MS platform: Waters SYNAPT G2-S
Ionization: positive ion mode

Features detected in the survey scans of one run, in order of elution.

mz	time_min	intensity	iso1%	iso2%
840.305	14.46	4.9e3	-	-
840.479	14.46	4.4e3	-	-
895.700	14.46	3.6e3	-	-
953.078	14.46	3.4e3	-	-
1022.014	14.46	3.3e3	-	-
939.725	14.46	3.1e3	-	-
851.650	14.46	2.7e3	-	-
673.545	14.46	2.6e3	-	-
98.966	14.50	4.0e4	-	-
139.994	14.50	2.2e4	-	-
953.480	14.50	2.1e4	-	-
1021.514	14.50	2.0e4	-	-
893.951	14.50	1.8e4	-	-
893.888	14.50	1.7e4	-	-
894.075	14.50	1.6e4	-	-
100.961	14.50	1.6e4	-	-
1021.372	14.50	1.6e4	-	-
841.423	14.50	1.5e4	-	-
953.749	14.50	1.5e4	-	-
953.347	14.50	1.5e4	139	-
894.137	14.50	1.4e4	-	-
893.759	14.50	1.2e4	95	-
1100.323	14.50	1.1e4	-	-
953.813	14.50	1.1e4	-	-
953.279	14.50	9.9e3	225	-
953.214	14.50	9.5e3	233	-
141.989	14.50	9.2e3	-	-
840.365	14.50	8.2e3	-	-
1021.228	14.50	8.1e3	172	-
1021.942	14.50	7.7e3	-	-
893.699	14.50	7.4e3	140	-
793.789	14.50	6.0e3	-	-
793.733	14.50	5.5e3	-	-
841.834	14.50	5.5e3	-	-
840.246	14.50	5.4e3	-	-
892.947	14.50	5.3e3	-	-
892.890	14.50	5.3e3	-	-
952.345	14.50	5.1e3	-	-
1100.478	14.50	5.1e3	-	-
841.190	14.50	5.0e3	-	-
794.567	14.50	4.6e3	177	-
892.698	14.50	4.2e3	-	-
953.145	14.50	3.5e3	54	-
895.509	14.50	3.3e3	-	-
1022.083	14.50	3.3e3	-	-
893.136	14.50	3.3e3	160	-
895.265	14.50	2.9e3	63	-
952.412	14.50	2.7e3	-	-
794.070	14.50	2.4e3	-	-
895.656	14.50	2.3e3	-	-
838.957	14.50	2.1e3	-	-
840.543	14.56	6.6e3	-	-
841.777	14.56	5.4e3	-	-
793.679	14.56	5.0e3	-	-
795.064	14.56	4.1e3	-	-
840.610	14.56	3.7e3	-	-
840.126	14.56	3.5e3	-	-
843.546	14.56	2.8e3	-	-
956.079	14.56	2.3e3	-	-
932.756	14.56	1.8e3	-	-
841.483	14.60	1.8e4	-	-
841.541	14.60	1.5e4	-	-
893.824	14.60	1.3e4	70	-
841.364	14.60	1.3e4	-	-
841.307	14.60	1.1e4	-	-
794.790	14.60	9.8e3	-	-
841.659	14.60	8.6e3	-	-
794.733	14.60	7.4e3	-	-
795.013	14.60	5.6e3	-	-
892.765	14.60	5.5e3	-	-
793.901	14.60	4.7e3	-	-
753.115	14.60	4.6e3	-	-
793.622	14.60	4.6e3	87	-
892.825	14.60	4.5e3	-	-
752.798	14.60	3.9e3	-	-
751.959	14.60	3.8e3	-	-
895.207	14.60	3.2e3	-	-
957.208	14.60	3.0e3	-	-
550.024	14.60	3.0e3	-	-
952.281	14.60	2.4e3	-	-
1020.222	14.60	2.3e3	-	-
841.603	14.64	1.3e4	-	-
794.679	14.64	1.2e4	-	-
841.247	14.64	8.5e3	-	-
794.845	14.64	8.2e3	-	-
753.011	14.64	8.0e3	-	-
794.622	14.64	7.8e3	116	-
840.426	14.64	6.4e3	-	-
752.850	14.64	6.3e3	-	-
953.880	14.64	5.9e3	-	-
753.064	14.64	5.9e3	-	-
793.844	14.64	5.9e3	-	-
752.011	14.64	5.8e3	-	-
753.168	14.64	4.9e3	-	-
752.906	14.64	4.9e3	-	-
841.128	14.64	4.7e3	-	-
751.909	14.64	3.7e3	-	-
794.012	14.64	3.2e3	70	-
752.168	14.64	2.4e3	-	-
752.958	14.67	7.7e3	-	-
